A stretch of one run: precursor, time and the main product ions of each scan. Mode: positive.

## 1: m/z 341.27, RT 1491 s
- 201.1867 | 7
- 220.0161 | 7
- 260.9344 | 9
- 269.2353 | 12
- 277.2661 | 8
- 281.1101 | 7
- 282.2927 | 9
- 283.1253 | 14
- 284.3271 | 10
- 285.2173 | 18
- 295.1823 | 12
- 296.2561 | 9
- 297.1019 | 19
- 298.1645 | 21
- 299.2368 | 12
- 300.1244 | 8
- 305.1524 | 17
- 313.2808 | 24
- 314.0004 | 12
- 323.1401 | 100
- 324.2411 | 30
- 326.2601 | 19

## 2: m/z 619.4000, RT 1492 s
- 306.9151 | 3
- 340.2823 | 8
- 373.0695 | 8
- 379.2415 | 4
- 419.2500 | 10
- 453.4641 | 5
- 469.0651 | 4
- 482.1303 | 7
- 501.3097 | 3
- 514.4264 | 4
- 538.5948 | 3
- 539.1645 | 4
- 541.0667 | 4
- 545.1093 | 4
- 573.5115 | 4
- 575.2697 | 8
- 576.4513 | 7
- 582.9041 | 4
- 589.4766 | 8
- 601.0860 | 53
- 602.1469 | 9
- 619.3932 | 100

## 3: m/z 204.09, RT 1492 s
- 83.9870 | 2
- 122.0463 | 3
- 125.9398 | 92
- 137.9746 | 14
- 144.1646 | 7
- 145.8830 | 3
- 148.0227 | 3
- 160.1498 | 3
- 162.0624 | 8
- 163.1111 | 6
- 167.9903 | 50
- 176.0892 | 6
- 186.0396 | 100
- 187.1414 | 6

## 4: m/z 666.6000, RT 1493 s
- 224.0101 | 15
- 311.2163 | 15
- 353.2277 | 14
- 444.0362 | 11
- 451.2672 | 9
- 507.0552 | 28
- 511.3051 | 19
- 522.0631 | 10
- 530.3101 | 9
- 531.0773 | 11
- 539.3193 | 9
- 543.0703 | 25
- 567.0507 | 14
- 581.3974 | 27
- 606.6630 | 9
- 608.3394 | 17
- 611.8890 | 10
- 621.0115 | 18
- 621.5814 | 20
- 637.9786 | 23
- 648.1592 | 100
- 649.3030 | 22

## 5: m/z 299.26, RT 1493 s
- 199.1971 | 3
- 205.1443 | 3
- 213.1490 | 2
- 221.1779 | 4
- 225.1198 | 5
- 226.9959 | 2
- 240.2356 | 7
- 241.1795 | 8
- 242.2262 | 5
- 243.1947 | 3
- 252.1841 | 2
- 253.1907 | 9
- 254.0800 | 4
- 255.0710 | 4
- 256.2573 | 3
- 257.0457 | 6
- 262.9431 | 4
- 267.0702 | 4
- 271.0547 | 3
- 281.1758 | 100
- 282.0711 | 13
- 284.1770 | 2

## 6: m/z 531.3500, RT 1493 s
- 166.9959 | 19
- 284.2855 | 24
- 331.2441 | 76
- 337.0817 | 10
- 340.0711 | 15
- 373.1969 | 11
- 405.1440 | 13
- 421.2029 | 15
- 429.2524 | 11
- 439.4004 | 10
- 456.8644 | 17
- 469.1393 | 10
- 470.8625 | 11
- 472.1564 | 12
- 484.9425 | 10
- 487.1325 | 21
- 488.1271 | 23
- 488.9000 | 11
- 495.5547 | 36
- 512.9895 | 100
- 513.5735 | 18
- 514.0873 | 50

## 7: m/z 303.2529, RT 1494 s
- 179.1614 | 2
- 213.9817 | 3
- 229.1678 | 8
- 230.1578 | 3
- 239.0558 | 2
- 243.1547 | 4
- 244.0839 | 4
- 247.1967 | 3
- 257.1816 | 4
- 259.1471 | 7
- 260.1240 | 4
- 261.1628 | 4
- 262.1582 | 3
- 267.1691 | 5
- 275.1705 | 5
- 285.1863 | 100
- 286.0434 | 16

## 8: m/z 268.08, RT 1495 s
- 193.9503 | 100
- 208.0710 | 3
- 212.0874 | 3
- 222.0858 | 2
- 224.0981 | 3
- 225.9684 | 3
- 226.8757 | 3
- 240.1017 | 3
- 250.1041 | 18
- 251.1526 | 4

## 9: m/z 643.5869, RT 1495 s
- 234.9359 | 10
- 246.9781 | 10
- 293.2637 | 9
- 350.4217 | 15
- 375.1964 | 11
- 390.3702 | 7
- 431.3118 | 8
- 529.8984 | 24
- 553.2875 | 24
- 561.2970 | 7
- 562.5312 | 13
- 564.3779 | 18
- 569.1633 | 18
- 580.9236 | 10
- 585.2341 | 8
- 590.7732 | 41
- 598.2348 | 7
- 607.1381 | 28
- 610.8642 | 10
- 624.7275 | 17
- 625.2900 | 100
- 626.0705 | 45

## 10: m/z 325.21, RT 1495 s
- 183.0011 | 2
- 213.0434 | 6
- 225.2247 | 3
- 252.1289 | 2
- 265.0700 | 5
- 266.0282 | 4
- 268.1551 | 22
- 269.1411 | 100
- 279.0406 | 11
- 280.1929 | 2
- 281.2521 | 7
- 283.1851 | 7
- 287.2587 | 3
- 289.1425 | 7
- 290.1917 | 3
- 293.2005 | 7
- 297.2668 | 8
- 307.1381 | 48
- 308.2697 | 5
- 309.1660 | 2
- 309.9276 | 2
- 310.8828 | 4

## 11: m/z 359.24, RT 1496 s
- 186.1659 | 5
- 247.2803 | 7
- 251.2208 | 5
- 265.0898 | 10
- 272.0655 | 7
- 274.9960 | 5
- 285.2470 | 6
- 298.3016 | 9
- 299.2445 | 18
- 302.0815 | 5
- 311.3545 | 6
- 313.1097 | 11
- 314.3583 | 8
- 315.2109 | 16
- 323.1825 | 11
- 329.1310 | 6
- 331.1796 | 8
- 332.2032 | 7
- 340.3761 | 24
- 341.2129 | 100
- 342.1845 | 11
- 345.2471 | 11

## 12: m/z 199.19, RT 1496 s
- 71.9693 | 9
- 82.9187 | 15
- 84.0327 | 24
- 92.9230 | 11
- 96.9698 | 18
- 97.9961 | 19
- 100.0772 | 9
- 107.9967 | 14
- 111.0685 | 14
- 114.0192 | 9
- 114.9486 | 11
- 121.0861 | 14
- 121.9579 | 12
- 126.0328 | 10
- 139.0949 | 13
- 139.9781 | 18
- 156.1934 | 8
- 167.0300 | 9
- 171.1910 | 24
- 172.0061 | 9
- 181.0528 | 100
- 182.0860 | 26

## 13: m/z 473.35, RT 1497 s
- 316.9226 | 7
- 367.1951 | 8
- 369.2467 | 6
- 397.1258 | 9
- 405.0134 | 9
- 410.2988 | 6
- 410.9930 | 6
- 413.3122 | 100
- 417.1552 | 7
- 427.1488 | 10
- 428.1984 | 11
- 429.1316 | 16
- 430.9292 | 65
- 431.4642 | 47
- 437.2782 | 28
- 443.4135 | 9
- 445.2787 | 6
- 445.9307 | 7
- 455.0486 | 94
- 456.0591 | 25
- 463.9907 | 10
- 464.7295 | 7

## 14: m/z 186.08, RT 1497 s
- 59.9649 | 6
- 109.0391 | 4
- 125.9699 | 20
- 127.0325 | 10
- 130.0859 | 13
- 137.9390 | 13
- 139.9518 | 8
- 141.9809 | 6
- 142.9460 | 2
- 144.0448 | 34
- 145.9901 | 5
- 158.1538 | 10
- 168.0344 | 100
- 168.8573 | 3
- 171.1919 | 4

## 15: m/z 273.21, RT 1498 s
- 185.2097 | 5
- 199.0685 | 38
- 202.2498 | 2
- 213.2720 | 3
- 214.1285 | 4
- 217.0755 | 7
- 230.1688 | 2
- 231.0576 | 10
- 241.0284 | 100
- 245.0575 | 10
- 255.0175 | 26
- 256.1610 | 5
- 258.2242 | 2
- 259.1588 | 10

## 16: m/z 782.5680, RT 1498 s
- 335.3180 | 22
- 359.4437 | 64
- 360.1957 | 17
- 367.7926 | 17
- 476.0445 | 15
- 549.3317 | 34
- 567.4828 | 18
- 575.0331 | 42
- 590.1651 | 20
- 656.4039 | 22
- 662.5396 | 15
- 676.6975 | 22
- 680.5574 | 67
- 691.4851 | 45
- 700.2456 | 21
- 703.6249 | 23
- 710.1544 | 38
- 718.2354 | 18
- 740.8749 | 15
- 746.3660 | 100
- 764.3990 | 96
- 765.2764 | 71

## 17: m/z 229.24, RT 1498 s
- 88.0369 | 15
- 103.0201 | 7
- 113.8642 | 6
- 117.0782 | 7
- 130.0933 | 6
- 147.0865 | 5
- 151.0032 | 14
- 158.9746 | 11
- 165.1686 | 4
- 169.0604 | 15
- 170.0096 | 16
- 182.9588 | 8
- 186.1847 | 8
- 187.1135 | 22
- 187.7993 | 8
- 193.1866 | 13
- 198.2078 | 8
- 200.9991 | 58
- 202.1600 | 14
- 211.0119 | 100
- 212.0387 | 27
- 214.2049 | 20

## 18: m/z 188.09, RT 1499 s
- 71.9883 | 7
- 83.9250 | 11
- 89.0736 | 8
- 100.1171 | 8
- 114.0275 | 10
- 125.9552 | 77
- 128.0394 | 32
- 129.0401 | 11
- 130.0693 | 7
- 130.8736 | 12
- 141.9977 | 16
- 143.1370 | 10
- 143.9848 | 25
- 146.1583 | 14
- 147.0485 | 7
- 152.0792 | 8
- 155.8552 | 10
- 160.0969 | 25
- 160.9093 | 6
- 169.9829 | 100
- 171.1540 | 8
- 173.1192 | 15

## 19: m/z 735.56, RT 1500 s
- 291.9870 | 29
- 316.8672 | 31
- 355.3638 | 37
- 423.4505 | 21
- 428.3662 | 27
- 450.2133 | 19
- 527.1663 | 26
- 557.3899 | 43
- 589.3196 | 33
- 598.8362 | 26
- 604.1517 | 53
- 619.3105 | 27
- 653.1433 | 30
- 669.7351 | 48
- 673.1317 | 19
- 675.0532 | 88
- 677.2159 | 18
- 691.2120 | 65
- 698.3722 | 18
- 699.3047 | 100
- 700.2480 | 30
- 717.3079 | 88

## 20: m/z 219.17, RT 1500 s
- 88.9865 | 2
- 120.9451 | 3
- 135.0183 | 6
- 158.1835 | 2
- 159.0874 | 7
- 161.0071 | 5
- 163.0806 | 8
- 169.0459 | 4
- 172.8961 | 5
- 175.0696 | 4
- 176.1532 | 3
- 177.1587 | 3
- 178.1478 | 9
- 183.0860 | 2
- 186.9982 | 3
- 189.2399 | 5
- 191.0478 | 12
- 201.1452 | 33
- 202.0844 | 12
- 203.1709 | 100
- 204.2081 | 2

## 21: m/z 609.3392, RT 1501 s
- 273.2598 | 13
- 294.2332 | 22
- 317.1796 | 12
- 360.3928 | 15
- 373.1456 | 48
- 413.1715 | 15
- 452.2183 | 20
- 521.2118 | 41
- 523.3272 | 12
- 530.7371 | 19
- 535.6819 | 17
- 541.0693 | 11
- 551.1327 | 45
- 562.8527 | 22
- 565.1812 | 27
- 566.1267 | 15
- 568.1566 | 16
- 572.8470 | 30
- 576.3884 | 24
- 590.9004 | 78
- 591.5134 | 16
- 609.3357 | 100

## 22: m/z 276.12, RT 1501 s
- 175.0089 | 11
- 185.8040 | 9
- 188.1160 | 5
- 199.0678 | 5
- 204.1733 | 8
- 206.0739 | 6
- 215.1034 | 7
- 216.1756 | 6
- 217.1152 | 7
- 219.2298 | 9
- 230.0509 | 16
- 231.0954 | 8
- 231.9510 | 6
- 233.1247 | 13
- 233.9526 | 8
- 235.1236 | 5
- 240.0892 | 10
- 244.1410 | 5
- 248.1784 | 12
- 257.2332 | 8
- 258.1015 | 100
- 259.1080 | 12

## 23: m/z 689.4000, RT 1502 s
- 298.0972 | 28
- 322.1524 | 52
- 323.0146 | 71
- 345.0800 | 54
- 406.1212 | 62
- 469.5013 | 56
- 492.5475 | 36
- 515.4794 | 29
- 521.1801 | 28
- 569.6542 | 51
- 570.9907 | 35
- 577.3918 | 26
- 610.5823 | 55
- 625.6598 | 28
- 642.6811 | 30
- 643.2069 | 46
- 645.5873 | 46
- 652.5884 | 44
- 660.9970 | 27
- 670.4367 | 100
- 670.9899 | 60
- 672.2458 | 27

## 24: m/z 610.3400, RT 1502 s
- 189.0098 | 27
- 362.2518 | 40
- 373.3237 | 63
- 374.2852 | 36
- 417.1756 | 33
- 439.1649 | 29
- 452.3133 | 27
- 453.5328 | 20
- 457.0362 | 20
- 521.9888 | 20
- 523.2114 | 28
- 538.9517 | 25
- 551.2947 | 30
- 566.3421 | 27
- 567.1818 | 100
- 574.4869 | 39
- 582.5952 | 27
- 583.3148 | 30
- 590.9727 | 27
- 592.1014 | 77
- 593.3352 | 33
- 594.2172 | 30

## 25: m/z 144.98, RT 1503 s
- 58.9943 | 11
- 59.9628 | 7
- 69.0359 | 5
- 70.9263 | 5
- 72.0131 | 15
- 73.0354 | 11
- 73.9172 | 11
- 83.8980 | 9
- 84.8931 | 26
- 86.0088 | 12
- 87.9384 | 26
- 88.8813 | 7
- 96.9547 | 14
- 99.0905 | 11
- 100.0896 | 9
- 103.0584 | 13
- 105.0465 | 6
- 117.0352 | 3
- 126.1052 | 32
- 126.8872 | 100
- 127.9516 | 8

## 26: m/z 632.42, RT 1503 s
- 263.2861 | 23
- 322.2943 | 36
- 347.1204 | 14
- 401.1763 | 15
- 404.3094 | 14
- 423.1766 | 14
- 444.2607 | 14
- 466.1647 | 26
- 471.1571 | 13
- 474.7964 | 19
- 488.2219 | 22
- 505.4171 | 13
- 541.3030 | 32
- 550.3164 | 13
- 575.3834 | 13
- 586.5565 | 18
- 588.0558 | 43
- 589.2120 | 46
- 597.0714 | 40
- 613.2468 | 26
- 614.4473 | 100
- 615.2561 | 20

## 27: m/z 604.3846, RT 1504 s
- 202.0050 | 21
- 207.0277 | 74
- 263.0287 | 54
- 278.8416 | 22
- 311.2859 | 24
- 331.1695 | 17
- 376.0098 | 20
- 419.0765 | 19
- 446.9379 | 18
- 469.4402 | 26
- 474.8737 | 100
- 478.2048 | 17
- 508.2017 | 18
- 522.1013 | 28
- 531.2103 | 29
- 532.8975 | 23
- 535.3378 | 18
- 545.3115 | 29
- 561.2803 | 88
- 585.2350 | 19
- 586.3018 | 80
- 587.1937 | 49

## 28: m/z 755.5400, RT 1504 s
- 236.2813 | 5
- 445.1394 | 6
- 527.2089 | 13
- 531.6398 | 6
- 550.4120 | 4
- 571.4450 | 18
- 572.4241 | 22
- 596.2561 | 5
- 628.4821 | 7
- 667.7357 | 5
- 687.3147 | 8
- 691.1545 | 4
- 693.8150 | 6
- 694.9963 | 7
- 695.5517 | 11
- 696.3309 | 100
- 697.0677 | 6
- 711.4695 | 7
- 717.3962 | 6
- 719.3133 | 16
- 737.1021 | 16
- 738.0198 | 17

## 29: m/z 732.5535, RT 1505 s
- 296.2564 | 41
- 298.0365 | 18
- 388.9817 | 33
- 402.3229 | 22
- 423.2885 | 42
- 464.2335 | 56
- 470.2562 | 21
- 476.2500 | 24
- 493.8968 | 30
- 496.4167 | 100
- 501.4232 | 19
- 512.6142 | 29
- 556.2388 | 73
- 600.4223 | 46
- 660.1483 | 18
- 677.8014 | 25
- 685.1630 | 26
- 685.9842 | 54
- 689.2690 | 47
- 714.3997 | 24
- 716.1737 | 16
- 723.6121 | 24

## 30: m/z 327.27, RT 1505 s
- 129.0322 | 4
- 151.1365 | 4
- 162.1495 | 4
- 181.1055 | 7
- 213.1490 | 10
- 215.0482 | 4
- 227.2198 | 5
- 265.0674 | 4
- 266.0961 | 4
- 267.1827 | 6
- 267.9539 | 4
- 271.1906 | 6
- 281.2566 | 8
- 282.2344 | 5
- 283.1826 | 9
- 285.3493 | 5
- 291.2963 | 9
- 295.2290 | 4
- 299.1002 | 8
- 300.1738 | 4
- 309.1030 | 100
- 310.2614 | 18

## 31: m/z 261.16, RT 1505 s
- 130.9665 | 5
- 176.0727 | 5
- 187.0187 | 6
- 188.1149 | 4
- 191.1717 | 6
- 201.0974 | 9
- 203.1797 | 5
- 204.0597 | 7
- 205.2164 | 22
- 215.1801 | 15
- 215.9437 | 16
- 217.0841 | 12
- 218.1389 | 12
- 219.0336 | 35
- 232.0224 | 6
- 233.1337 | 15
- 233.8026 | 4
- 242.2258 | 8
- 243.0526 | 100
- 245.1976 | 5
- 246.2529 | 8
- 247.1457 | 5

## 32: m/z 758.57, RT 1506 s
- 230.0937 | 24
- 311.9402 | 27
- 323.1249 | 17
- 374.3252 | 49
- 554.8759 | 22
- 561.9813 | 26
- 622.1468 | 38
- 627.3905 | 20
- 631.2727 | 17
- 660.1827 | 26
- 677.9830 | 17
- 678.7771 | 24
- 699.0615 | 34
- 701.0775 | 15
- 712.3370 | 23
- 713.1360 | 18
- 714.1979 | 20
- 715.3005 | 24
- 724.0063 | 23
- 726.9152 | 42
- 739.9291 | 100
- 740.7670 | 40

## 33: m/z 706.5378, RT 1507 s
- 299.2309 | 25
- 331.7564 | 22
- 357.2976 | 35
- 417.3938 | 27
- 438.4693 | 20
- 443.0712 | 19
- 468.2495 | 28
- 478.5329 | 80
- 504.0091 | 35
- 569.6844 | 20
- 585.3261 | 23
- 618.9443 | 49
- 625.8991 | 28
- 659.9624 | 27
- 661.0649 | 26
- 662.1808 | 60
- 663.3004 | 37
- 664.2561 | 20
- 670.0873 | 45
- 670.7256 | 24
- 688.2144 | 100
- 689.1997 | 49

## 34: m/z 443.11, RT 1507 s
- 147.1074 | 8
- 185.1978 | 17
- 227.2172 | 22
- 236.9732 | 23
- 255.2758 | 34
- 269.2191 | 9
- 279.1162 | 7
- 297.2747 | 22
- 298.1222 | 14
- 315.1582 | 52
- 316.1954 | 11
- 345.0473 | 8
- 368.9291 | 7
- 380.3664 | 7
- 387.1569 | 10
- 397.2824 | 15
- 399.2467 | 18
- 400.2406 | 22
- 410.3651 | 8
- 415.9784 | 8
- 424.1157 | 34
- 425.0192 | 100

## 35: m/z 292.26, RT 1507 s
- 190.0396 | 3
- 195.1833 | 3
- 207.0383 | 2
- 219.1664 | 100
- 222.1597 | 3
- 230.9658 | 2
- 232.2231 | 3
- 233.0907 | 2
- 246.1434 | 6
- 247.1150 | 2
- 249.3126 | 2
- 250.1435 | 2
- 251.1615 | 2
- 264.1890 | 5
- 265.2254 | 5
- 271.0110 | 2
- 274.0857 | 30
- 275.0412 | 12

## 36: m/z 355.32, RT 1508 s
- 227.2888 | 8
- 271.0319 | 6
- 291.2060 | 7
- 295.0544 | 12
- 297.0936 | 14
- 298.2667 | 10
- 309.3217 | 20
- 311.2643 | 9
- 312.2870 | 10
- 313.1316 | 43
- 314.1652 | 39
- 320.0710 | 8
- 322.8142 | 7
- 323.7232 | 6
- 326.1909 | 6
- 327.0838 | 9
- 328.1510 | 17
- 331.0730 | 9
- 332.1032 | 17
- 337.0793 | 100
- 338.1704 | 26
- 355.3218 | 30

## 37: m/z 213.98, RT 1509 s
- 72.0502 | 8
- 88.0554 | 9
- 101.0870 | 8
- 128.0316 | 14
- 131.9835 | 8
- 142.1678 | 7
- 152.8637 | 7
- 154.1265 | 6
- 155.1182 | 8
- 157.1242 | 8
- 158.0848 | 41
- 168.0509 | 28
- 171.0044 | 21
- 172.0130 | 25
- 172.8971 | 100
- 184.1807 | 15
- 185.1366 | 7
- 186.0199 | 15
- 195.1148 | 33
- 196.1945 | 45
- 196.9901 | 8
- 199.0559 | 17

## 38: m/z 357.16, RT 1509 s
- 259.0909 | 12
- 269.0839 | 6
- 270.1577 | 7
- 271.0806 | 5
- 281.0309 | 6
- 293.1061 | 9
- 295.2437 | 7
- 297.1177 | 7
- 300.2074 | 7
- 311.2126 | 23
- 313.0701 | 11
- 315.2914 | 21
- 321.1565 | 9
- 322.0798 | 6
- 324.3114 | 6
- 328.1846 | 11
- 329.3357 | 11
- 330.1311 | 10
- 338.2824 | 13
- 339.0797 | 100
- 340.1632 | 22
- 341.9435 | 5

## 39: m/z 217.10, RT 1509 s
- 99.0863 | 4
- 131.0246 | 3
- 133.0907 | 3
- 135.0684 | 3
- 143.0115 | 3
- 158.9406 | 3
- 161.0302 | 6
- 170.9337 | 4
- 171.8764 | 3
- 173.1308 | 3
- 174.1590 | 4
- 175.0997 | 8
- 176.0092 | 8
- 181.1762 | 4
- 186.1445 | 3
- 188.0763 | 4
- 189.1704 | 13
- 190.2220 | 3
- 199.0379 | 27
- 200.0820 | 9
- 202.0620 | 4
- 217.1018 | 100

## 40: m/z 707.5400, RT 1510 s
- 332.9932 | 24
- 341.2794 | 27
- 344.0667 | 19
- 388.0207 | 14
- 460.2189 | 35
- 479.3398 | 20
- 504.1773 | 25
- 510.9089 | 19
- 544.2552 | 15
- 549.5101 | 14
- 578.9780 | 20
- 579.7335 | 25
- 585.3708 | 30
- 607.1501 | 20
- 646.8640 | 17
- 648.1863 | 31
- 658.1759 | 21
- 663.3096 | 52
- 671.1625 | 18
- 672.1121 | 14
- 689.0881 | 80
- 690.2482 | 100

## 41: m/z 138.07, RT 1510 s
- 69.0384 | 10
- 71.9525 | 2
- 95.0425 | 3
- 95.9348 | 72
- 110.0356 | 29
- 120.0475 | 16
- 121.1183 | 10
- 138.0704 | 100

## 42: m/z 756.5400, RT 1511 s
- 370.0931 | 16
- 471.3295 | 22
- 473.2819 | 18
- 484.2265 | 30
- 501.5007 | 11
- 508.0542 | 7
- 531.4909 | 30
- 566.0941 | 10
- 570.1692 | 23
- 579.1927 | 9
- 589.2043 | 12
- 653.2849 | 11
- 658.7555 | 16
- 673.5924 | 14
- 674.4619 | 11
- 687.7899 | 12
- 697.1981 | 100
- 711.8549 | 12
- 720.4849 | 27
- 721.3288 | 20
- 738.3864 | 54
- 739.4727 | 28

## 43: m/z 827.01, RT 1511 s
- 291.8174 | 58
- 337.3040 | 59
- 428.2897 | 25
- 433.0373 | 19
- 450.1440 | 79
- 527.1324 | 53
- 549.1013 | 48
- 564.6174 | 22
- 565.5035 | 34
- 577.9850 | 43
- 593.2987 | 98
- 597.3671 | 39
- 676.0336 | 27
- 719.6793 | 30
- 728.3297 | 21
- 737.4659 | 48
- 769.5500 | 55
- 782.4323 | 100
- 795.7798 | 34
- 808.3661 | 21
- 809.1835 | 67
- 810.1221 | 24

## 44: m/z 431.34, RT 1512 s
- 269.1460 | 3
- 311.0403 | 3
- 328.2410 | 3
- 355.3379 | 2
- 369.1584 | 3
- 370.7930 | 5
- 371.4353 | 7
- 372.4289 | 3
- 373.2478 | 8
- 384.9637 | 4
- 387.3209 | 10
- 388.1989 | 3
- 395.1621 | 8
- 399.2485 | 6
- 401.3745 | 3
- 403.0034 | 3
- 404.0435 | 4
- 409.8813 | 3
- 413.2440 | 100
- 414.2352 | 17

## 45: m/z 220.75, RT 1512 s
- 136.0336 | 10
- 137.0558 | 12
- 146.0475 | 7
- 159.9541 | 7
- 160.9802 | 17
- 162.0470 | 12
- 164.2136 | 13
- 165.0236 | 7
- 175.1631 | 15
- 176.1654 | 11
- 177.0512 | 6
- 178.1744 | 28
- 178.9975 | 19
- 187.9425 | 8
- 192.0777 | 26
- 192.8547 | 10
- 194.1804 | 7
- 202.0049 | 100
- 203.1243 | 87
- 203.9593 | 26
- 205.1233 | 8
- 205.8892 | 6

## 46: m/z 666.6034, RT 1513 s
- 312.1078 | 24
- 322.2240 | 29
- 369.1081 | 25
- 381.3811 | 41
- 405.3712 | 29
- 411.4260 | 29
- 412.4007 | 31
- 438.1561 | 24
- 527.2383 | 28
- 559.2562 | 25
- 565.1979 | 29
- 574.3379 | 60
- 587.1163 | 27
- 596.4742 | 25
- 600.3154 | 24
- 609.1947 | 54
- 610.4172 | 77
- 623.1968 | 38
- 648.6843 | 96
- 649.4024 | 100
- 650.3643 | 53
- 654.1010 | 29

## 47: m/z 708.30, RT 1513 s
- 238.9108 | 24
- 311.1571 | 17
- 329.2026 | 18
- 352.2362 | 32
- 413.3649 | 35
- 425.3020 | 23
- 425.9003 | 24
- 476.4749 | 23
- 479.2613 | 18
- 487.9169 | 29
- 532.5775 | 48
- 558.1831 | 24
- 617.6324 | 27
- 635.2691 | 100
- 648.5229 | 31
- 650.2878 | 28
- 664.3014 | 70
- 665.5724 | 26
- 666.9125 | 23
- 672.1855 | 80
- 690.1808 | 68
- 691.2567 | 18

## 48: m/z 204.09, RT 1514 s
- 122.0238 | 4
- 125.9534 | 58
- 137.9372 | 15
- 143.9584 | 2
- 158.1938 | 2
- 161.9060 | 5
- 167.9690 | 32
- 175.9675 | 4
- 186.0238 | 100
- 186.8618 | 4
- 188.9870 | 8

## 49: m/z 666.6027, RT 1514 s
- 350.1444 | 63
- 379.2809 | 35
- 389.2837 | 27
- 438.9373 | 26
- 504.2070 | 40
- 519.3968 | 30
- 521.4148 | 36
- 533.4016 | 48
- 587.2706 | 39
- 598.2079 | 22
- 602.3823 | 31
- 603.0990 | 69
- 604.3356 | 29
- 605.3270 | 24
- 609.2514 | 26
- 622.1269 | 45
- 623.3969 | 80
- 638.3648 | 26
- 639.0827 | 33
- 648.2071 | 100
- 649.0745 | 96
- 660.0638 | 40

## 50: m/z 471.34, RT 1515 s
- 217.8045 | 16
- 227.1500 | 14
- 247.0742 | 16
- 248.8849 | 12
- 326.1046 | 12
- 355.2655 | 23
- 371.4254 | 13
- 386.2425 | 24
- 390.1562 | 27
- 391.4514 | 22
- 392.1362 | 20
- 403.2491 | 12
- 411.2805 | 18
- 415.1800 | 13
- 425.2118 | 40
- 426.3510 | 11
- 427.4010 | 18
- 428.1976 | 15
- 430.1833 | 52
- 435.0586 | 47
- 453.1914 | 100
- 454.1312 | 59

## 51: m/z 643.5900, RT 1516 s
- 353.2866 | 94
- 387.9488 | 58
- 468.9760 | 49
- 493.5004 | 41
- 497.2612 | 69
- 523.2082 | 76
- 540.0327 | 55
- 545.0859 | 66
- 554.3254 | 50
- 561.6382 | 38
- 563.0472 | 43
- 569.2669 | 39
- 583.3129 | 64
- 593.0587 | 52
- 599.1421 | 100
- 600.1559 | 58
- 602.2413 | 41
- 607.1316 | 62
- 608.0992 | 67
- 624.6484 | 39
- 625.1541 | 66
- 625.9846 | 54

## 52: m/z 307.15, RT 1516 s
- 151.0215 | 13
- 177.0645 | 6
- 180.0387 | 6
- 191.1058 | 6
- 193.0276 | 5
- 225.1706 | 9
- 245.1974 | 7
- 245.9037 | 6
- 247.2232 | 10
- 251.2803 | 7
- 261.2224 | 26
- 262.2447 | 10
- 263.1947 | 13
- 264.2576 | 13
- 265.1742 | 14
- 271.2261 | 14
- 275.2590 | 7
- 276.3208 | 7
- 288.1305 | 20
- 289.0784 | 100
- 290.1091 | 14
- 291.2123 | 8

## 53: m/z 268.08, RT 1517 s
- 167.9740 | 3
- 172.1690 | 4
- 179.9660 | 2
- 193.9184 | 100
- 196.2366 | 7
- 205.8881 | 3
- 208.1426 | 6
- 212.1259 | 4
- 223.1066 | 6
- 224.1873 | 4
- 225.1061 | 4
- 226.0151 | 4
- 226.9476 | 7
- 240.0116 | 8
- 241.0744 | 3
- 249.2467 | 4
- 250.0887 | 33
- 250.9920 | 8

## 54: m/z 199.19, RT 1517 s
- 68.8866 | 16
- 82.9021 | 25
- 84.9663 | 11
- 93.9636 | 12
- 95.0223 | 10
- 96.9354 | 12
- 97.9649 | 28
- 109.0300 | 15
- 110.9795 | 14
- 113.9673 | 10
- 120.9875 | 16
- 122.1120 | 33
- 129.0465 | 18
- 138.9850 | 22
- 152.9637 | 12
- 157.1394 | 25
- 158.0059 | 18
- 163.1969 | 13
- 163.9717 | 14
- 171.0678 | 21
- 180.9743 | 100
- 182.1513 | 18

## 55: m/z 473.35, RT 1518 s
- 172.1146 | 4
- 231.2438 | 4
- 282.1862 | 8
- 291.2050 | 5
- 315.1463 | 6
- 346.2075 | 7
- 357.3363 | 4
- 371.1979 | 4
- 385.3214 | 4
- 389.3154 | 5
- 395.9084 | 5
- 398.2175 | 7
- 401.2257 | 7
- 413.3130 | 95
- 427.2717 | 9
- 429.2047 | 15
- 431.2433 | 100
- 432.2600 | 6
- 437.9188 | 7
- 440.7833 | 5
- 455.1059 | 63
- 456.0373 | 14

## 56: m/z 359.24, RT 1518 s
- 231.1258 | 5
- 257.2891 | 5
- 275.3152 | 6
- 280.3260 | 7
- 286.1447 | 6
- 287.1169 | 13
- 288.2668 | 12
- 295.1954 | 5
- 299.1978 | 9
- 300.1657 | 11
- 303.0112 | 6
- 312.8906 | 8
- 314.0441 | 7
- 315.1588 | 9
- 316.0940 | 12
- 323.0941 | 7
- 327.3167 | 14
- 329.1311 | 7
- 331.1715 | 5
- 340.2997 | 8
- 341.1572 | 100
- 342.1126 | 28

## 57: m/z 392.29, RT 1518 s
- 148.9927 | 83
- 167.1243 | 14
- 232.1584 | 19
- 260.8714 | 26
- 276.1847 | 21
- 278.8486 | 18
- 280.1882 | 35
- 310.2919 | 13
- 320.9836 | 12
- 323.9591 | 15
- 328.0879 | 13
- 330.3375 | 17
- 333.0263 | 40
- 346.2198 | 25
- 347.2594 | 25
- 348.1383 | 23
- 350.1935 | 15
- 361.0342 | 16
- 364.1973 | 12
- 365.3266 | 29
- 374.1949 | 100
- 375.2667 | 49

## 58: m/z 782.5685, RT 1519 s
- 338.9597 | 9
- 371.0169 | 12
- 403.0052 | 8
- 443.5266 | 21
- 457.1097 | 22
- 507.4527 | 13
- 538.2311 | 11
- 550.0164 | 10
- 636.6782 | 41
- 661.4224 | 19
- 662.5903 | 9
- 700.1521 | 16
- 702.0140 | 13
- 722.1777 | 23
- 722.8339 | 8
- 724.2621 | 8
- 726.2654 | 9
- 736.1696 | 10
- 738.6837 | 18
- 746.3683 | 13
- 747.3273 | 8
- 764.0563 | 100

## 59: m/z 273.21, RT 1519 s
- 123.0007 | 6
- 182.0577 | 7
- 185.0882 | 15
- 187.0262 | 7
- 199.0538 | 75
- 201.1425 | 6
- 213.1190 | 17
- 214.0437 | 10
- 215.2079 | 16
- 217.0019 | 17
- 227.1030 | 9
- 228.1749 | 10
- 228.9656 | 13
- 230.1663 | 17
- 231.0798 | 13
- 232.1545 | 12
- 237.2040 | 7
- 241.1783 | 100
- 245.2476 | 12
- 255.1661 | 76
- 256.2266 | 23
- 259.2075 | 8

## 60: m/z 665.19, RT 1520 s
- 359.2534 | 17
- 433.1552 | 44
- 469.5114 | 24
- 470.2243 | 30
- 472.5179 | 40
- 473.4878 | 20
- 502.0666 | 44
- 537.1158 | 18
- 538.0798 | 25
- 567.1163 | 22
- 585.9698 | 21
- 591.3383 | 41
- 602.6200 | 21
- 618.4647 | 39
- 620.3856 | 23
- 621.1247 | 100
- 621.6971 | 70
- 622.2203 | 21
- 632.9135 | 20
- 637.0319 | 22
- 646.2116 | 31
- 647.2098 | 66

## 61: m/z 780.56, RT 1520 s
- 286.2560 | 33
- 326.1331 | 38
- 388.2519 | 38
- 400.9464 | 30
- 406.0771 | 44
- 409.0508 | 61
- 411.3768 | 93
- 426.3418 | 42
- 430.0771 | 49
- 431.9770 | 30
- 517.2381 | 28
- 569.5085 | 35
- 627.5149 | 80
- 661.0789 | 32
- 674.0936 | 27
- 678.5631 | 31
- 712.3520 | 43
- 721.1782 | 46
- 736.4720 | 50
- 744.1257 | 68
- 762.2958 | 47
- 780.5581 | 100

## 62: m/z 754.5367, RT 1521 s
- 478.3199 | 3
- 571.5156 | 25
- 695.3857 | 100
- 711.4077 | 2
- 735.9450 | 2
- 737.3234 | 4

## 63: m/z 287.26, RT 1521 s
- 142.1550 | 7
- 150.0503 | 7
- 173.0982 | 7
- 200.1945 | 8
- 201.0638 | 7
- 213.1922 | 6
- 216.9412 | 17
- 223.0426 | 5
- 227.1499 | 9
- 230.0753 | 14
- 242.1709 | 11
- 244.0766 | 9
- 245.2472 | 15
- 246.1034 | 11
- 251.1663 | 11
- 255.3112 | 7
- 259.2084 | 38
- 260.1267 | 19
- 269.1188 | 100
- 270.0824 | 29
- 271.1038 | 6
- 272.1445 | 5

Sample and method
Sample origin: Spheciospongia vesparium
Mass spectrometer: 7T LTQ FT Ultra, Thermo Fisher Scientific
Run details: method: reverse phase LC, positive ESI, FT-ICR; treatment: inhalant reef water; material: seawater dissolved organic matter extract; setting: near-shore hard bottom reef
Dataset: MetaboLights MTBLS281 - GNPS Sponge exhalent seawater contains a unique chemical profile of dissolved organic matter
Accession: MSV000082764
